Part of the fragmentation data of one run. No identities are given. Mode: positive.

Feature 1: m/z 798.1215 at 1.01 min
133.0626:4 160.0754:100 161.0773:12 162.0774:3 177.1023:15 178.1036:5 179.1171:3 622.0137:7 622.9460:3 623.0527:3 675.8929:3

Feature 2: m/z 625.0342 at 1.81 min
331.9540:2 333.9553:2 393.9686:4 413.9790:2 415.9692:3 455.9969:2 457.9829:2 475.9963:3 477.9920:6 540.0049:16 541.0049:4 558.0186:4 622.0276:100 623.0300:26

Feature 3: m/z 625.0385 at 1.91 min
331.9512:2 333.9453:3 351.9556:2 393.9697:8 411.9833:2 413.9819:3 415.9673:4 455.9883:6 475.9969:6 477.9873:9 540.0032:12 541.0106:3 558.0212:7 622.0292:100 623.0311:27

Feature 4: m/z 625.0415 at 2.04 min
269.9353:2 393.9695:3 413.9738:2 415.9741:3 455.9832:3 475.9920:3 477.9873:3 478.9885:2 540.0057:15 541.0129:4 558.0242:4 622.0295:100 623.0334:28

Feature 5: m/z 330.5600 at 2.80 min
110.0726:4 116.0552:3 134.0576:6 141.0465:2 144.0466:2 158.0624:3 162.0550:100 163.0549:11 164.0718:6 181.0983:3 188.0018:2 191.0607:2 194.1289:3 202.0163:3 207.0252:3 208.0548:11 220.0228:6 221.0323:2 236.0227:6 238.0374:13 246.0060:13 252.0139:3 252.1963:2 254.0334:15 256.0487:10 264.0176:20 268.1830:6 269.0493:3 272.1960:2 274.1035:2 282.0278:46 283.0276:7 283.0963:2 286.0212:4 288.1305:2 300.0329:9

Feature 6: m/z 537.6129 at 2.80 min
90.0536:2 111.0399:3 149.0590:2 156.0847:2 162.0527:32 163.0602:5 190.0458:4 204.1097:2 208.0591:100 209.0646:13 210.0631:4 233.1444:2 264.0111:3 282.0251:9 294.2160:4 314.0809:2 329.1476:4 331.2237:2 366.1859:2 381.1794:3 409.0560:2 428.2440:2 440.2342:2 443.0284:3 452.8611:3 452.9977:6 453.0597:31 454.0555:11 455.0500:2 455.0811:2 456.2288:2 471.0710:22 472.0485:2 472.0773:4 473.0769:3 494.0779:3

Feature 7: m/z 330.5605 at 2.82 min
84.0791:6 85.0840:3 130.0828:5 134.0579:4 144.0405:5 162.0544:100 163.0580:8 164.0619:3 202.0162:5 208.0598:20 209.0595:3 220.0285:4 224.0225:8 228.0532:3 236.0217:3 238.0419:11 246.0046:12 253.0235:2 254.0334:12 256.0526:9 264.0181:19 265.0255:4 268.1903:8 269.1937:2 282.0266:41 283.0331:6 300.0383:14 301.0357:3

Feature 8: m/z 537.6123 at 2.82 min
162.0541:29 190.0482:16 200.1330:2 208.0595:100 209.0627:8 225.0920:3 264.0165:2 282.0290:11 329.1491:3 331.2221:2 332.1050:2 440.2509:4 441.2607:3 453.0580:44 454.0642:11 471.0691:12 472.0733:3 473.0752:3

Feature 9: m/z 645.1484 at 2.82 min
162.0543:7 190.0462:4 208.0591:18 209.0638:4 230.0018:2 230.0412:100 231.0440:11 282.0244:2 453.0562:5 454.0629:3 472.0736:2

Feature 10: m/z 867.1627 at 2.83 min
206.1059:2 208.0596:12 231.0470:2 425.0913:2 452.9915:5 453.0587:100 453.1249:4 454.0625:17 455.0652:4 456.0650:3 471.0704:18 472.0783:3 473.0779:2 660.1277:2

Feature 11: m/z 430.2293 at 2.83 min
84.0873:6 115.0875:9 116.0692:5 133.0624:5 135.0638:4 143.0845:6 149.0951:5 162.0551:100 163.0552:6 170.0639:8 171.0774:5 190.0495:36 191.0595:5 201.0895:5 203.0833:5 208.0603:42 210.0715:6 212.1039:4 218.1335:5 225.0750:8 230.0436:8 230.9508:4 231.0677:8 255.1343:5 257.1199:5 267.1180:5 282.0258:9 285.1390:6 289.1114:4 290.0956:5 300.1510:6 350.2111:4

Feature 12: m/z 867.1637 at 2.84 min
130.0847:5 162.0565:4 190.0470:4 208.0589:8 214.0954:2 229.1039:3 230.0443:3 258.0930:2 316.1527:3 452.9836:3 453.0581:100 453.5224:3 454.0007:3 454.0619:11 455.0577:7 455.7324:2 471.0707:20 472.0829:3 661.1006:3

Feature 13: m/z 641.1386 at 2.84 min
128.0600:2 162.0534:14 163.0560:4 190.0495:20 191.0511:5 208.0602:100 209.0618:11 225.0703:3 230.0425:43 231.0465:6 299.1267:2 379.1425:2 437.0905:3 440.2462:3 453.0070:4 453.0584:55 454.0586:13 455.0549:2 457.0541:2 471.0693:9 472.0582:2 494.0816:2

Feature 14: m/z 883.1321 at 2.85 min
168.0630:3 178.0586:3 190.0466:10 208.0632:8 230.1004:3 296.0782:3 312.0656:3 362.0303:3 366.0755:3 378.0248:8 382.0169:5 392.0042:7 392.9760:3 395.0065:3 396.0380:15 397.0548:3 409.1787:3 424.0320:28 425.0135:7 438.0316:4 440.1948:3 441.9849:3 442.0440:4 451.0097:4 454.1467:3 467.0423:4 468.0261:33 468.8984:4 468.9444:3 469.0300:100 470.0307:23 471.0341:12 472.0306:4 486.0276:7

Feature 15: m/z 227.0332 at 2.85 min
89.0418:7 93.0354:8 93.0732:9 105.9339:9 116.0483:20 120.0750:7 133.0489:5 134.0624:18 135.0716:6 136.0757:9 144.0436:32 151.0378:5 154.0321:6 162.0549:100 163.0587:9 190.0515:6 192.0329:10 200.0005:14 202.0180:13 208.0198:7 209.9539:7 220.0278:8 224.0222:26

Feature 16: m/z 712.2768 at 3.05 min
116.0755:4 155.0878:4 184.0639:3 270.1183:4 304.1496:4 307.1261:4 330.1200:72 331.1306:6 348.1282:100 349.1352:16 350.1368:4 362.1227:3 370.0334:3 370.1096:6 392.0990:4 406.1757:4 425.1927:4 429.1817:4 496.1682:4 513.6776:4 671.3289:4

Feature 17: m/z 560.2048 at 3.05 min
109.0740:6 110.0707:10 125.0638:8 152.0672:8 155.0390:6 176.0341:7 177.0574:5 201.0546:78 202.0627:7 204.0068:6 244.0572:6 246.0564:6 256.0583:45 267.1335:8 272.1544:6 283.7200:6 291.0672:8 292.0632:7 296.1194:6 297.1115:17 298.1066:21 305.1232:6 323.0919:100 324.0899:23 341.0958:10 370.1108:10 394.1637:14 395.1761:6 407.1247:7 416.1646:6 422.1619:59 423.1660:14 424.1610:11 439.1872:86 440.1848:36 558.2402:6

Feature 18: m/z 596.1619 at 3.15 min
86.0998:6 121.1029:5 129.1055:4 146.0557:4 172.1217:4 189.1109:4 192.0656:13 194.0756:3 209.1334:6 213.9946:4 214.0472:100 215.0547:12 217.0849:3 232.0574:5 252.0259:4 252.0985:4 276.1432:3 293.1108:4 308.0861:3 323.0999:3 325.0821:3 325.2042:3 332.1030:3 343.0872:3 369.1493:3 381.0499:4 429.1755:4 447.1507:3 536.5869:5

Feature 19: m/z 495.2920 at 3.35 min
86.0937:6 98.0603:4 113.0610:4 120.0837:7 129.1382:7 137.0604:3 142.0632:3 145.1041:4 150.0672:4 169.1361:5 184.0724:3 185.0904:7 186.0883:3 187.1367:3 189.0894:4 200.1361:4 215.1456:4 228.1350:5 267.1176:11 269.1871:3 285.1210:3 314.1621:3 341.1271:4 351.1412:7 361.1750:4 373.1505:5 421.1956:5 452.2552:5 466.2634:11 467.2818:3 478.1112:3 478.2724:4 479.2672:4 492.2408:4 493.2975:6 495.2963:100

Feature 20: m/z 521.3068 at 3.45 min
116.0717:6 157.0988:26 157.1335:65 159.0772:6 160.0847:7 169.1323:45 170.1397:6 175.1121:9 185.0921:38 185.1280:100 186.1300:10 197.1262:12 198.1263:6 215.1377:6 224.1398:6 227.1517:9 229.1231:11 238.1511:9 249.1286:8 254.1499:6 256.1602:9 266.1500:10 272.1664:14 273.1638:9 281.1402:6 284.1621:12 298.1699:15 313.1184:6 343.1784:6 360.2041:23 367.1942:7 372.1910:8 385.7377:13 429.2390:8 473.2812:18 474.2899:7

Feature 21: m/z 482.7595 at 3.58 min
86.0976:5 110.0753:5 116.0782:5 149.0943:4 156.0752:14 159.0784:7 171.1128:4 175.1196:20 180.0536:4 185.0874:4 187.1417:100 188.0663:5 188.1454:17 199.1813:5 205.1023:4 206.0820:4 211.1391:6 213.0877:11 215.1380:89 221.0593:4 223.1064:9 239.1323:4 252.1038:8 254.1060:5 261.1336:4 273.1688:4 281.1519:5 300.1177:6 312.1042:4 320.1201:5 321.1544:5 383.1553:4 425.2133:22 426.2119:9 446.2922:7 481.2008:4

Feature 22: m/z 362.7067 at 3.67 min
84.0820:8 86.0980:6 120.0822:7 125.0602:5 129.0956:5 135.0417:5 136.0742:100 137.0791:8 147.1115:14 149.1055:6 150.0641:6 151.1072:5 158.1027:5 159.0940:6 167.0833:5 173.0740:5 186.1226:12 187.1065:7 188.0723:7 201.1195:6 204.1341:27 205.0979:9 207.1210:5 212.1527:6 217.1318:33 223.1417:6 226.0301:5 231.1060:5 232.0661:6 243.0641:6 249.1600:8 251.1553:6 297.1055:5 301.0984:5 351.2025:14 360.2243:6

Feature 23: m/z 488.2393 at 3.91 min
84.0453:4 91.0531:4 100.0114:4 101.0572:4 108.0465:10 112.0940:4 120.0821:24 122.0578:28 126.0548:16 133.0219:4 136.0562:4 138.0561:54 139.0555:5 145.0233:5 162.1319:7 165.0325:4 166.0493:100 166.0876:13 167.0531:8 168.0493:4 171.1177:9 174.1340:4 185.1336:4 187.0862:6 200.9753:4 201.0822:5 206.1155:4 210.0553:4 215.1386:4 217.1315:5 263.0494:4 293.2179:4 295.1676:4 306.1650:4 357.1011:4 374.9599:4

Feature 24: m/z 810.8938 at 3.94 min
119.0845:7 130.1184:6 212.0989:7 242.1124:72 243.1078:6 274.1814:6 280.1659:7 285.1584:6 313.1519:100 332.1581:6 411.2664:6 441.2017:6 469.2131:7 489.2741:9 509.7694:7 510.3177:7 511.2653:7 551.2394:6 560.2219:6 568.2689:8 575.1960:11 575.3331:52 576.1926:8 576.3276:12 592.3104:36 593.3174:14 610.2431:6 610.3229:19 618.3046:10 657.3701:6 703.3872:7 723.4039:25 724.4031:7 739.4518:6 804.4442:8 810.8886:8

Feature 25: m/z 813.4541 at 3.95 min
175.1214:8 212.1021:7 242.1150:89 243.1163:10 274.1827:7 285.1519:5 298.1740:11 313.1485:100 314.1541:8 401.1591:5 410.2056:7 411.2583:9 469.2112:9 489.2362:6 489.2725:7 493.2371:7 559.2133:6 568.2735:9 575.2028:7 575.3303:49 576.3411:15 577.3198:6 592.3135:20 593.3124:15 594.3140:6 610.3246:13 611.3278:5 657.8830:9 703.3890:15 704.3900:6 723.3921:20 724.4001:11 804.4415:17 810.4092:6 810.8984:7 811.3726:8

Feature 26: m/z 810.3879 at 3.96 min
200.1021:7 201.1222:8 212.1020:15 242.0751:10 242.1141:100 243.1208:11 274.1855:16 313.1506:94 314.1518:16 341.1519:7 403.0731:8 410.1947:13 411.2670:10 467.2206:8 489.2652:33 493.2178:8 511.2668:8 532.2877:7 537.3370:7 559.1796:9 559.2171:14 568.2698:20 575.2154:17 575.3304:57 576.3228:16 592.2774:9 592.3178:16 593.3068:11 610.3190:20 703.3822:20 723.4114:27 724.4223:14 739.4579:8 792.3529:9 804.4263:34 810.3777:18

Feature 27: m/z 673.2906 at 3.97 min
180.0999:3 343.1635:51 344.1725:100 345.1779:26 346.1812:4 381.1096:5 468.2483:6 469.2570:32 470.2601:6 548.2060:33 549.2072:9 550.2109:3 673.2928:65

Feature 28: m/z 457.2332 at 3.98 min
95.0842:4 98.0620:4 100.0786:5 107.0481:13 126.0909:9 128.1085:3 136.0381:7 137.0967:3 144.1008:11 148.0365:3 155.0948:3 156.0453:3 159.0898:3 173.1255:5 181.0007:3 186.1155:3 200.1344:4 206.0094:3 206.1186:100 207.1183:10 208.1268:3 215.0529:4 221.0696:3 230.1215:3 240.0766:4 241.0522:3 247.2154:4 254.0991:3 285.0290:3 291.1744:5 292.1494:3 299.1172:4 309.1822:16 328.9964:3 353.1891:3 356.1570:3

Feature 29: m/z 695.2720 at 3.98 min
110.0712:4 211.0489:4 228.0273:11 229.1088:4 258.0822:4 263.1359:14 272.0435:4 275.1418:5 300.1394:5 305.2091:4 321.0311:4 321.1189:4 333.1157:4 343.1671:6 344.1730:6 349.1183:5 353.2313:4 364.1041:4 365.1616:4 367.2218:8 385.1933:5 393.1094:16 405.1078:18 450.2843:4 454.2208:4 469.2470:4 492.2584:4 499.1634:4 570.1894:39 571.1509:4 571.1887:13 573.1671:4 673.2892:5 675.2983:4 680.5098:5 695.2726:100

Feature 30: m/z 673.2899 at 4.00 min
177.0518:6 233.1518:2 267.1693:6 271.1424:2 297.1025:2 343.1646:33 344.1720:100 345.1760:21 346.1778:3 468.2431:3 469.2543:21 470.2542:6 548.2069:15 549.2117:10 550.2037:5 673.2921:65

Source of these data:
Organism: Mus musculus
Acquired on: maXis
Preparation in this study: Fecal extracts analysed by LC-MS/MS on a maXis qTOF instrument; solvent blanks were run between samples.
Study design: Mouse fecal samples were collected longitudinally before and after antibiotic treatment, with mice gavaged with different bile acids. The design follows each mouse over time: pre-antibiotic, during treatment, and recovery.
Run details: material: feces; method: maXis qTOF, LC-MS/MS; time: before antibiotics; treatment: antibiotics (ampicillin, vancomycin, neomycin, metronidazole) and bile acid gavage
Project: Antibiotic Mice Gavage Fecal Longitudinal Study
